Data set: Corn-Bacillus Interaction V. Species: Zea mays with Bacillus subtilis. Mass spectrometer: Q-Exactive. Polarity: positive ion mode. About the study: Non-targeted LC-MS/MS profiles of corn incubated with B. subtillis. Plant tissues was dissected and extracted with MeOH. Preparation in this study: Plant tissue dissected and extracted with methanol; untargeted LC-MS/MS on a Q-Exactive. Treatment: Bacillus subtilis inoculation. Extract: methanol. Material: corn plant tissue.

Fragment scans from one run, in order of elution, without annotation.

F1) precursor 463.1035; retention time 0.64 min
120.0456 32
156.0112 35
164.0187 32
177.0094 25
196.0089 24
208.0635 34
212.0014 100
282.0634 25
283.0386 52
301.0538 32

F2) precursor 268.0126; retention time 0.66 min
116.9662 18
130.9818 48
155.0015 35
173.0122 66
186.9913 41
201.0069 41
205.0021 25
219.0176 62
244.9967 75
263.0070 100

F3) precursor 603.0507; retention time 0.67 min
173.0121 15
175.0278 13
186.9913 14
201.0069 46
219.0177 70
237.0281 11
244.9966 70
263.0071 100
264.0105 9
415.0182 38

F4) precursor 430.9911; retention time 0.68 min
90.9477 39
104.9633 63
170.9739 48
172.9897 77
178.0497 54
216.9795 100
219.0175 61
244.9966 58
252.0501 39
263.0070 82

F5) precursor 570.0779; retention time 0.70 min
219.0174 46
237.0282 26
238.0022 23
256.0123 52
263.0077 18
280.0123 100
298.0229 62
322.0229 43
382.0446 54
400.0557 19

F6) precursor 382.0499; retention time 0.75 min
126.0906 8
147.0307 7
185.0448 100
186.0483 9
202.1095 7
203.0551 24
213.0279 8
219.0201 10
231.0468 46
237.0314 27

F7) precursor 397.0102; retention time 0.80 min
234.9938 25
252.9666 100
253.9731 30
290.9868 20
294.9763 49
320.9970 16
330.9829 23
379.0050 15
380.0058 28
397.0099 63

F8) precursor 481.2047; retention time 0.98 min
140.0680 37
259.1221 4
277.1286 44
278.1357 11
302.1247 21
319.1171 5
319.1510 100
320.1534 20
426.6673 3
481.2047 25

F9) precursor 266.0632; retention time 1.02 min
116.9871 11
147.0458 45
158.9985 11
177.0091 10
177.0545 37
204.1018 100
205.1077 13
220.9094 12
234.0370 22
266.0631 61

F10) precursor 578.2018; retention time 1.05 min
146.0600 21
147.0644 2
188.0704 100
189.0739 13
205.0972 28
206.1029 3
262.8181 2
268.9283 2
326.0480 2
457.8601 1

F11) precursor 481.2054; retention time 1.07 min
140.0681 14
259.1182 8
277.1290 62
278.1318 8
302.1238 34
303.1317 6
319.1149 6
319.1509 100
320.1529 21
481.2043 23

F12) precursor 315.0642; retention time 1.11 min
109.0535 11
124.0394 20
125.0067 5
152.0354 6
153.0014 9
170.0291 24
180.0315 13
226.0170 100
227.0227 16
232.9319 5

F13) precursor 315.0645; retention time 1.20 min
109.0524 18
124.0394 12
153.0022 9
169.0213 7
170.0269 17
180.0316 16
208.0090 7
216.1237 18
226.0169 100
227.0209 15

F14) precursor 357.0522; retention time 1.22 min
98.9752 18
145.0859 17
177.0570 10
219.0175 79
234.9901 18
237.0280 100
238.0352 8
311.0485 13
329.0543 62
330.0619 10

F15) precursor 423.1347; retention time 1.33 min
127.0335 13
247.0566 19
264.0836 22
274.0638 28
292.0767 12
302.0643 30
320.0688 36
379.1431 100
380.1471 24
423.1315 36

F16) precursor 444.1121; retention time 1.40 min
98.9764 10
171.0110 57
196.0428 13
208.0604 100
209.0637 16
219.0180 18
237.0322 18
273.0291 14
291.0428 10
417.0682 11

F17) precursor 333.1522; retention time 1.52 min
86.0969 4
119.0503 4
123.0088 19
141.0196 8
147.0438 52
167.0724 13
169.0134 29
185.1651 5
309.9014 5
333.1516 100

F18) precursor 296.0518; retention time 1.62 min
84.9598 21
177.0572 43
182.0297 20
204.9363 18
210.0217 73
214.9212 13
232.9280 78
234.1125 100
235.1200 22
250.9427 41

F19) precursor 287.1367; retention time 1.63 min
86.0972 6
90.9766 15
116.0712 1
157.1354 6
166.0521 4
185.0421 16
220.9379 5
237.9125 6
265.9059 2
287.1409 100

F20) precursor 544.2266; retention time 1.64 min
83.0106 4
130.0662 2
144.0822 3
188.0318 10
192.0653 2
248.0529 14
280.0487 6
280.0786 100
281.0814 15
287.1363 21

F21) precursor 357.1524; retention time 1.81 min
89.0606 2
103.0391 3
109.0294 2
133.0876 2
150.0571 2
178.0499 21
179.0559 2
194.0470 2
195.1017 2
357.1521 100

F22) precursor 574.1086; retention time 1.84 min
98.9767 17
189.0094 18
201.0094 18
219.0177 100
237.0282 84
261.0279 32
279.0381 48
294.0326 23
454.0659 40
472.0747 51

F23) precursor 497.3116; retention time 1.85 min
84.0817 13
98.0973 13
112.1133 30
129.1386 21
140.0683 20
147.0441 16
204.1020 15
362.2420 15
377.2545 22
497.3120 100

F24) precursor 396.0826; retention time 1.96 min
97.0258 3
161.0444 4
169.0471 4
185.0420 100
186.0455 9
203.0525 19
216.0267 2
231.0475 42
232.0510 4
379.0875 5

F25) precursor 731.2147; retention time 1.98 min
150.0549 10
166.0498 19
167.0535 2
178.0498 100
179.0532 10
194.0447 21
195.0480 2
196.0603 28
197.0638 3
212.0552 9

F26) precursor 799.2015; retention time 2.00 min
185.0419 86
186.0454 7
191.0551 16
203.0524 18
218.0423 4
231.0474 50
232.0508 4
396.0899 14
426.1004 100
427.1036 21

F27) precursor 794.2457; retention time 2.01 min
166.0498 20
181.0368 11
194.0447 19
196.0603 61
197.0637 6
212.0552 11
224.0553 100
225.0590 13
242.0657 50
243.0689 7

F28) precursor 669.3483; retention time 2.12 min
84.0817 8
86.0972 8
98.0973 8
147.0440 100
148.0495 10
178.1226 38
204.1019 26
614.3077 13
626.3091 9
669.3491 59

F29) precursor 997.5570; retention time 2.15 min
98.0964 4
155.1178 8
229.2023 5
251.0701 4
265.0855 15
450.2382 4
464.2541 5
493.2806 100
494.2837 32
505.2802 8

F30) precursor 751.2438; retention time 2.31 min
140.0682 84
147.0450 9
199.1208 5
205.0496 15
363.1465 10
413.1419 32
414.1504 6
624.5172 5
751.2432 100

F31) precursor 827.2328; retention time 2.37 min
113.0209 16
157.0471 16
169.0471 25
185.0419 35
231.0473 30
246.0370 27
379.0872 38
409.0977 100
410.1026 30
440.1159 26

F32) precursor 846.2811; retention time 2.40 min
113.0223 9
125.0223 8
141.0542 8
169.0471 14
185.0422 30
205.0860 13
231.0476 27
379.0874 100
380.0925 20
410.1061 11

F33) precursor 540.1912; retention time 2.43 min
121.0663 11
149.0598 28
177.0547 24
181.0886 20
185.0448 18
209.0809 72
329.0838 100
330.0887 16
347.0950 39
375.0894 17

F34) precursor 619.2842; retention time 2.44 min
140.0682 58
141.0717 4
232.0707 4
233.0827 2
287.0544 100

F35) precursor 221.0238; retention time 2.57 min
90.9766 85
91.0549 29
119.0491 95
135.0455 26
163.0393 78
163.0775 25
178.1225 100
190.0650 22
193.0885 22
198.0075 77

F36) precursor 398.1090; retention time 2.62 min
85.1016 3
101.0606 6
111.0451 7
129.0557 7
143.0354 6
145.0282 12
147.0666 6
177.0546 100
178.0581 12
195.0652 44

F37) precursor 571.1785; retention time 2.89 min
86.0969 4
133.0671 4
140.0695 6
213.8712 4
227.1089 5
232.0746 22
252.7366 4
361.0952 8
471.1632 4
571.1785 100

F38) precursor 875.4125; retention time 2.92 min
84.0816 10
86.0970 5
119.0499 6
147.0440 100
175.0392 19
177.0546 41
204.1018 24
207.0652 96
208.0711 13
875.4043 22

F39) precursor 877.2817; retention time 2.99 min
119.0505 5
147.0443 9
175.0388 31
177.0567 5
181.0518 5
191.0728 6
207.0652 100
208.0685 12
351.1131 6
369.1232 4

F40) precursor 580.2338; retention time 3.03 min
145.0607 100
179.0867 6
181.0890 16
187.0774 5
209.0827 10
312.1443 5
331.0855 6
355.1582 11
415.1757 16
433.1791 21

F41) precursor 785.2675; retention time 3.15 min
167.0703 100
168.0757 10
173.0621 21
181.0496 19
184.0736 29
233.0847 12
235.1007 5
387.1432 17
417.1541 80
418.1568 18

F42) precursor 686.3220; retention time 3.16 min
119.0504 22
155.1197 35
209.0835 32
265.0856 100
419.2047 18
493.2809 41
494.2923 19
503.2646 52
521.2738 48
522.2872 22

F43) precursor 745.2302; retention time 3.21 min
109.0292 18
127.0391 24
166.0499 100
167.0547 6
177.0571 5
184.0759 4
194.0473 25
208.0617 6
231.0532 5
403.0975 4

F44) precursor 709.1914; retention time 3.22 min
109.0291 7
127.0405 14
167.0337 13
177.0549 35
194.0449 56
199.0388 15
207.0687 17
329.0884 18
403.0985 24
709.1949 100

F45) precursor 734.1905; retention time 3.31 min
138.0287 34
167.0315 34
261.0731 100
285.0619 26
365.0845 92
366.0929 21
465.1485 25
493.1409 24
509.1252 45
703.1865 27

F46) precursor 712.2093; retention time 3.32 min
85.0290 4
95.0497 3
109.0295 14
123.0452 3
127.0404 16
166.0499 100
167.0555 12
194.0446 17
447.3510 3
579.1741 3

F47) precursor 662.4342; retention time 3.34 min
85.0291 4
115.0767 12
117.0910 100
118.0956 9
140.0701 11
175.1329 45
233.1749 15
291.2199 8
447.3555 12
483.3612 14

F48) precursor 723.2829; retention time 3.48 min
85.0295 7
109.0296 8
127.0402 11
140.0697 22
166.0521 100
184.0759 8
194.0475 29
396.1297 7
423.7105 6
586.3549 7

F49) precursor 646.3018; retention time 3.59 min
76.0218 19
81.0701 23
162.0217 31
179.0485 33
233.0587 21
346.1839 18
364.1932 40
467.2209 31
499.2469 100
500.2499 48

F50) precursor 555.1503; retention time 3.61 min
81.0343 16
109.0284 75
127.0396 7
177.0563 10
322.0889 13
323.0909 74
324.0997 19
340.0944 100
341.0981 29
449.1318 15

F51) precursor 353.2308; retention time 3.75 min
85.0292 1
119.0503 2
124.0882 2
147.0441 32
148.0881 1
230.1192 2
230.1436 13
231.1471 2
308.9044 5
353.2301 100

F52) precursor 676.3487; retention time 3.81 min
170.0998 47
272.1188 30
273.1239 13
277.2202 12
426.2684 14
511.2843 13
529.2946 100
530.2957 41
531.3036 11
601.3290 12

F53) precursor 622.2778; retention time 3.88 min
147.0457 19
184.0748 14
278.0778 10
296.0887 5
349.1815 31
422.8512 5
493.2336 83
494.2441 24
515.4117 7
622.2776 100

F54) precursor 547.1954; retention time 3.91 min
86.0974 8
119.0505 7
125.0014 6
147.0442 72
148.0495 8
167.0724 7
184.0735 100
351.1294 6
383.1494 27
384.1541 9

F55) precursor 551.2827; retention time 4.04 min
86.0973 2
104.1078 1
125.0009 1
147.0463 2
184.0734 15
185.0789 2
259.0820 1
389.2361 2
390.2395 1
551.2825 100

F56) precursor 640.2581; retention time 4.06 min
147.0457 17
219.0312 8
268.0624 8
294.0415 7
312.0495 51
330.0656 7
333.1796 12
351.1839 38
385.1794 25
640.2571 100

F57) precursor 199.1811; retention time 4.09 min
88.9693 16
100.0757 42
125.0024 16
128.9507 100
131.9740 20
135.9453 35
146.9613 68
153.9558 19
158.9613 34
199.1802 47

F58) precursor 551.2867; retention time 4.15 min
86.0973 13
104.1080 11
119.0503 10
147.0440 85
148.0491 10
184.0733 99
185.0787 10
191.0714 8
339.1271 9
551.2811 100

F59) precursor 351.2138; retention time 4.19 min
90.9767 23
124.0880 3
191.0717 3
214.0712 3
230.1440 26
289.0877 9
290.0971 4
319.1004 9
321.1175 17
351.2144 100

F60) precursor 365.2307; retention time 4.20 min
90.9775 9
109.1020 2
123.0817 2
162.1293 3
220.9377 2
260.1124 2
293.2134 3
299.1258 2
304.1549 7
365.2293 100

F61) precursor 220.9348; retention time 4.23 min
84.9603 7
90.9766 100
91.0550 13
111.9693 3
119.0492 35
135.0457 11
163.0391 27
163.0776 17
178.1227 35
180.0678 3

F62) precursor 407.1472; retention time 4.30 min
80.9486 10
90.9773 5
184.0495 44
185.0568 29
215.0679 100
216.0746 15
351.2625 2

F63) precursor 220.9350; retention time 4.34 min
90.9766 100
91.0551 11
119.0491 37
135.0457 13
139.9651 3
149.0254 10
163.0392 28
163.0772 11
178.1226 41
199.9996 3

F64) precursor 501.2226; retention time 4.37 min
119.0500 5
133.0295 5
134.9832 17
147.0459 25
154.2005 4
239.0264 5
257.0373 6
389.2299 100
390.2353 38

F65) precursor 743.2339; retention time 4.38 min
107.0503 8
119.0491 11
147.0440 100
148.0475 9
167.0703 34
181.0493 28
201.0574 10
233.0806 16
387.1439 24
415.1390 23

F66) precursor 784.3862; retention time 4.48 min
76.0224 4
86.0965 11
124.9999 6
147.0453 3
162.0220 8
179.0486 12
184.0732 100
185.0772 13
233.0632 4
308.0900 7

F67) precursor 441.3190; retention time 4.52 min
90.9776 16
123.1177 4
232.9306 6
250.9415 6
441.3183 100

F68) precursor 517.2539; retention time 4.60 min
134.9818 11
147.0459 8
349.2411 10
405.2094 5
405.2612 100
406.2644 34
407.2763 3
423.2782 4
497.3473 2
517.2532 30

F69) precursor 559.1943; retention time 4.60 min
105.0712 13
107.0502 12
133.0651 19
161.0597 100
162.0653 12
191.0703 20
193.0860 66
215.0697 8
288.9250 5
395.1544 17

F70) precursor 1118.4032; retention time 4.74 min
119.0491 9
147.0440 100
148.0475 9
167.0726 12
245.0805 81
246.0843 8
339.1227 8
367.1188 11
399.1433 17
563.1899 10

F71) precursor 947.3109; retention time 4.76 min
105.0698 27
133.0647 41
147.0439 37
161.0597 100
162.0654 11
193.0862 15
205.0476 16
207.0650 23
783.2597 25
784.2695 20

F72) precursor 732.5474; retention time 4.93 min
86.0972 9
115.0766 11
117.0910 75
134.9816 16
175.1331 22
184.0733 100
233.1753 12
335.1649 13
447.3454 11
621.4977 9

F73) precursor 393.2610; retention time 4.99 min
81.0703 4
149.0252 15
150.0266 8
155.0116 2
184.0759 9
197.2013 19
337.1780 3
362.1860 5
377.3527 10
393.2614 100

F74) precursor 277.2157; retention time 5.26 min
79.0544 34
81.0700 43
93.0699 51
95.0856 44
107.0855 39
111.0804 49
121.1011 43
133.1011 29
135.1167 33
235.1691 100

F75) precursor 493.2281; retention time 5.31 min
95.0865 4
113.0010 4
124.9375 23
156.9637 63
169.0261 6
212.9902 6
337.2735 14
461.2036 36
462.2050 10
493.2283 100

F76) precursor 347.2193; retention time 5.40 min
89.0604 1
347.2193 100

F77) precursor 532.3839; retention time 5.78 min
139.0753 8
149.0598 8
167.0702 12
177.0546 6
185.0808 8
195.0651 16
213.0757 100
214.0791 12
269.1379 22
515.2437 19

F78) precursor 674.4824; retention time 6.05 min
193.0859 33
195.1015 7
211.0963 9
221.0810 40
239.0913 100
240.0946 14
257.1017 53
258.1057 8
313.1638 22
447.3467 8

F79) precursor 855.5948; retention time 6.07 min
296.1637 24
314.1747 47
315.1830 12
332.1851 36
342.1691 20
360.1807 38
378.1911 100
379.1952 22
434.2520 13
452.2657 12

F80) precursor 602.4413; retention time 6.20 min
147.0445 7
181.0860 6
209.0810 12
223.0969 8
227.0915 33
269.1017 10
378.1891 7
490.3133 20
491.3165 7
602.4390 100

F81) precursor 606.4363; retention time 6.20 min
276.1591 26
304.1533 19
322.1644 100
323.1733 18
434.2907 23
435.2980 9
439.2125 9
495.2764 28
546.4216 8
551.3384 10

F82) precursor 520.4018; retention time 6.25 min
149.0984 18
190.1258 15
191.1098 30
232.1377 23
250.1483 100
251.1518 18
278.1437 31
296.1541 16
408.2752 8
520.4002 54

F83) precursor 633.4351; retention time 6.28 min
89.0603 10
102.0690 5
117.0922 8
124.0819 6
133.0870 16
168.1090 7
177.0557 8
364.9777 5
521.3202 24
633.4335 100

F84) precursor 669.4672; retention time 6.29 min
89.0606 5
102.0687 8
119.0855 100
120.0901 6
315.1981 8
333.2036 12
543.3652 27
651.4730 7
652.4719 6
669.4697 29

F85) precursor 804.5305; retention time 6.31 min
81.0708 4
86.0965 11
95.0866 4
146.9817 27
621.4858 9
622.4881 6
736.5337 100
737.5362 58
738.5381 9
745.4816 6

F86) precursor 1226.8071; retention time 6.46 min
163.1118 2
188.0832 2
203.1065 16
204.1100 2
217.1588 2
219.1019 3
219.1743 9
259.1434 5
259.1689 100
260.1722 16

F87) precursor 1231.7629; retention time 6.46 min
219.1743 100
259.1731 20
301.1817 18
369.2037 34
427.2539 17
703.4268 17
994.6323 17
1157.7150 20
1198.7662 31
1199.7731 40

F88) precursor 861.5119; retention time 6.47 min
89.0602 11
95.0865 6
129.0905 6
145.0297 20
177.0546 69
251.0914 61
273.0728 61
274.0814 7
667.4670 28
861.5106 100

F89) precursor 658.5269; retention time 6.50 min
80.0554 33
89.0606 38
102.0674 51
117.0923 46
124.0818 34
133.0875 36
146.0955 32
168.1086 30
241.0711 100
297.1339 46

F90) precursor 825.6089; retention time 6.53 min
242.1545 9
260.1643 29
270.1488 16
288.1589 36
306.1691 26
316.1544 17
334.1646 100
335.1684 20
352.1754 67
353.1784 17

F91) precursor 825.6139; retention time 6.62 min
242.1532 19
243.1371 17
270.1479 22
288.1588 32
306.1749 16
316.1536 17
334.1643 88
335.1693 17
352.1754 100
353.1783 21

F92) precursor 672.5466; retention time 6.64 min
89.0598 9
117.0921 7
133.0873 7
139.0754 10
167.0726 8
168.1097 7
195.0683 9
213.0757 100
214.0793 15
575.5150 7

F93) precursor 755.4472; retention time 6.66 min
81.0708 16
95.0864 16
102.0686 16
156.9637 48
184.0733 100
196.9956 18
325.2117 52
453.2380 24
475.2198 51
599.5041 33

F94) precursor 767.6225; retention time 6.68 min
80.0545 27
89.0606 20
102.0676 31
117.0910 30
124.0810 23
146.0955 22
168.1091 23
195.0058 35
308.1487 100
309.1516 33

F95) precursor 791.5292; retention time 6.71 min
87.0447 4
89.0606 6
102.0686 6
117.0925 11
133.0874 5
168.1089 4
198.9773 14
377.2714 11
378.2739 4
791.5270 100

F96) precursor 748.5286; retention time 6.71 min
89.0604 24
102.0686 27
117.0922 27
133.0875 27
146.0955 21
190.1224 21
251.0912 100
252.0979 25
709.3835 42
748.5199 80

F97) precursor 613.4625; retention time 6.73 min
271.1691 69
389.2177 38
445.2758 35
445.3268 58
473.3130 35
501.3356 100
502.3389 53
557.3987 100
558.4034 43
613.4619 75

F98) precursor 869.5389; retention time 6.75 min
81.0711 9
95.0869 10
184.0765 10
262.2578 6
521.3073 39
522.3231 10
764.5605 10
801.5482 100
802.5510 61
803.5552 11

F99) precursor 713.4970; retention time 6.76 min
80.0553 5
89.0607 6
102.0685 7
117.0923 7
124.0820 5
133.0874 5
146.0960 5
190.1230 5
262.2566 7
713.4964 100

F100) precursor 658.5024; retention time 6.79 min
89.0607 3
227.0915 11
297.2105 2
322.1309 2
416.2487 2
434.2498 10
435.2628 2
546.3765 23
547.3800 8
658.5016 100

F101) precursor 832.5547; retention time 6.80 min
87.0450 3
89.0604 3
95.0864 2
102.0684 7
117.0921 3
190.1219 2
764.5643 100
765.5673 71
766.5886 10
786.5684 4

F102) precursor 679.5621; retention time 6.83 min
163.1146 12
190.1224 21
192.1409 37
236.1284 17
264.1227 100
265.1275 16
282.1328 92
283.1414 12
495.2658 17
607.4024 12

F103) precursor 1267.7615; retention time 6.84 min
203.1461 6
219.1745 100
220.1797 16
324.7609 5
532.8122 5
554.1639 5
741.0386 5
1199.7683 57
1200.7782 56
1201.7878 14

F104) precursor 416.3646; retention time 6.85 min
123.0808 2
150.0677 22
151.0755 100
152.0798 13
164.0832 5
177.0910 6
191.1067 27
192.1102 5
205.1224 3
416.3650 70

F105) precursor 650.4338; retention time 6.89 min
262.1109 22
327.0824 14
383.1418 29
439.2032 50
440.2149 15
495.2658 100
496.2784 23
551.3284 47
552.3406 15
607.3907 42
